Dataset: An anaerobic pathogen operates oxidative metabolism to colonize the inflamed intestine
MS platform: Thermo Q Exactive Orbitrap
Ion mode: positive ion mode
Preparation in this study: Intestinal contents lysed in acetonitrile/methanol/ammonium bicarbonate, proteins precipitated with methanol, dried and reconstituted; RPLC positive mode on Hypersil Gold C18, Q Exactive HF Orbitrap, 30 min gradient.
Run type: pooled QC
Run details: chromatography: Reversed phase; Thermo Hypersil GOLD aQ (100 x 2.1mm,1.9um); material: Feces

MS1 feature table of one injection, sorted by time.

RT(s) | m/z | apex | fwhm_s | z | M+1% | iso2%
168 | 103.0542 | 8.6e5 | 1 | - | - | -
169 | 154.0499 | 1.8e6 | 4 | 1 | 8 | -
169 | 85.0846 | 1.7e6 | 4 | - | - | -
169 | 272.1239 | 1.1e6 | 4 | 1 | 12 | -
170 | 334.1606 | 3.1e6 | 4 | 1 | 16 | -
170 | 103.0543 | 4.7e6 | 3 | - | - | -
170 | 100.0758 | 1.7e6 | 3 | 1 | 6 | -
170 | 188.0682 | 1.6e6 | 4 | - | - | -
170 | 131.0492 | 1.4e6 | 4 | 1 | 13 | -
171 | 107.0491 | 8.8e5 | 5 | - | - | -
171 | 103.0543 | 4.7e6 | 3 | 1 | 9 | -
171 | 331.1650 | 1.9e6 | 3 | 1 | 18 | -
171 | 149.0598 | 1.1e6 | 5 | - | - | -
171 | 167.0835 | 8.9e5 | 4 | - | - | -
171 | 83.0609 | 8.0e5 | 13 | - | - | -
171 | 91.0544 | 7.3e5 | 4 | - | - | -
172 | 118.0862 | 2.3e6 | 13 | - | - | -
172 | 375.1872 | 9.7e5 | 4 | - | - | -
172 | 382.1428 | 6.9e5 | 5 | 1 | 23 | -
172 | 168.0903 | 6.7e5 | 4 | - | - | -
173 | 288.1917 | 7.9e5 | 4 | 1 | 16 | -
173 | 263.1172 | 7.4e5 | 5 | - | - | -
174 | 103.0543 | 1.9e6 | 2 | - | - | -
174 | 260.0917 | 1.0e6 | 4 | 1 | 16 | -
174 | 158.9615 | 6.6e5 | 136 | - | - | -
174 | 231.1452 | 1.4e6 | 5 | 1 | 11 | -
175 | 373.2808 | 8.5e5 | 5 | 1 | 23 | -
176 | 187.1442 | 2.0e6 | 4 | 2 | 21 | -
178 | 118.0862 | 2.3e6 | 5 | - | - | -
179 | 318.1659 | 8.1e5 | 5 | 1 | 17 | 3
180 | 311.1237 | 1.2e6 | 5 | 1 | 16 | -
181 | 324.1717 | 9.9e5 | 4 | 2 | 31 | -
181 | 374.1976 | 7.1e5 | 4 | 2 | 39 | -
182 | 98.5122 | 8.6e5 | 2 | - | - | -
183 | 200.0918 | 2.1e6 | 4 | 1 | 10 | -
183 | 224.0918 | 7.7e5 | 5 | 1 | 12 | -
183 | 100.0759 | 1.2e6 | 5 | 1 | 6 | -
183 | 213.1234 | 1.0e6 | 5 | 2 | 26 | -
183 | 160.0969 | 8.0e5 | 4 | 1 | 9 | -
183 | 426.2428 | 6.9e5 | 4 | 1 | 18 | -
184 | 118.0862 | 2.2e6 | 7 | - | - | -
184 | 425.2393 | 3.2e6 | 5 | - | - | -
184 | 279.0975 | 1.7e6 | 5 | 1 | 14 | -
185 | 187.1442 | 1.5e6 | 4 | 2 | 20 | -
185 | 113.9637 | 7.2e5 | 7 | - | - | -
187 | 315.1702 | 1.5e6 | 4 | 1 | 21 | -
188 | 336.1553 | 1.3e6 | 4 | 1 | 17 | -
190 | 113.9637 | 6.8e5 | 2 | - | - | -
190 | 118.0862 | 2.1e6 | 6 | - | - | -
193 | 295.1290 | 2.1e6 | 4 | 1 | 14 | 2
193 | 550.2721 | 7.5e5 | 4 | 1 | 28 | 6
193 | 113.9637 | 6.9e5 | 4 | - | - | -
195 | 304.1504 | 1.1e6 | 4 | 1 | 14 | -
195 | 271.1289 | 9.8e5 | 5 | 1 | 13 | -
195 | 227.1028 | 3.9e6 | 6 | 1 | 11 | -
196 | 85.0846 | 1.7e6 | 2 | - | - | -
197 | 260.1606 | 2.8e6 | 4 | 1 | 13 | -
197 | 246.1450 | 2.5e6 | 5 | 1 | 11 | -
197 | 331.1976 | 1.9e6 | 4 | 1 | 14 | -
197 | 442.2297 | 8.4e5 | 4 | 1 | 22 | -
197 | 286.1762 | 7.6e5 | 5 | 1 | 14 | -
198 | 398.1416 | 4.8e6 | 3 | 1 | 18 | 8
198 | 118.0862 | 2.2e6 | 4 | - | - | -
198 | 420.1235 | 6.4e5 | 4 | 1 | 17 | 9
198 | 98.5122 | 8.4e5 | 2 | - | - | -
198 | 201.1712 | 7.6e5 | 4 | 1 | 15 | -
198 | 249.1269 | 9.7e5 | 4 | 1 | 13 | 6
199 | 486.2465 | 9.2e5 | 4 | 3 | 73 | -
199 | 267.1469 | 8.4e5 | 4 | 2 | 24 | -
199 | 425.2395 | 2.2e6 | 3 | 1 | 21 | 3
199 | 302.1768 | 1.5e6 | 3 | 2 | 31 | -
200 | 281.1497 | 1.5e6 | 4 | 1 | 18 | -
200 | 362.1558 | 3.4e6 | 4 | 1 | 16 | 3
200 | 118.0862 | 2.1e6 | 2 | - | - | -
200 | 324.1554 | 6.5e5 | 4 | 1 | 19 | -
201 | 439.6768 | 1.4e6 | 3 | 2 | 47 | -
201 | 85.0846 | 1.6e6 | 3 | - | - | -
202 | 294.1814 | 2.1e6 | 4 | 1 | 16 | -
202 | 363.1411 | 9.6e5 | 4 | 1 | 17 | -
202 | 98.5123 | 8.9e5 | 8 | - | - | -
202 | 113.9637 | 7.0e5 | 5 | - | - | -
202 | 281.1067 | 6.5e5 | 3 | - | - | -
203 | 118.0862 | 2.1e6 | 2 | - | - | -
203 | 212.1494 | 1.7e6 | 3 | 1 | 9 | -
203 | 217.1048 | 1.3e6 | 3 | 1 | 8 | -
203 | 201.1473 | 7.3e5 | 4 | 2 | 19 | -
205 | 242.0999 | 2.6e6 | 4 | 1 | 10 | -
205 | 118.0862 | 2.2e6 | 4 | - | - | -
205 | 461.2105 | 1.8e6 | 3 | 1 | 22 | 4
205 | 508.2617 | 6.9e5 | 3 | 1 | 23 | -
205 | 367.2050 | 2.8e6 | 3 | 1 | 20 | 5
205 | 196.0970 | 9.9e5 | 4 | 1 | 13 | -
205 | 384.1149 | 1.3e6 | 4 | 1 | 16 | -
206 | 113.9637 | 7.3e5 | 2 | - | - | -
206 | 318.2024 | 6.8e5 | 4 | 1 | 16 | -
207 | 85.0846 | 1.6e6 | 2 | - | - | -
207 | 316.1868 | 8.1e5 | 5 | - | - | -
207 | 158.0813 | 8.6e5 | 10 | - | - | -
208 | 312.1303 | 5.0e6 | 3 | 1 | 13 | -
208 | 443.1161 | 6.4e5 | 3 | 1 | 20 | -
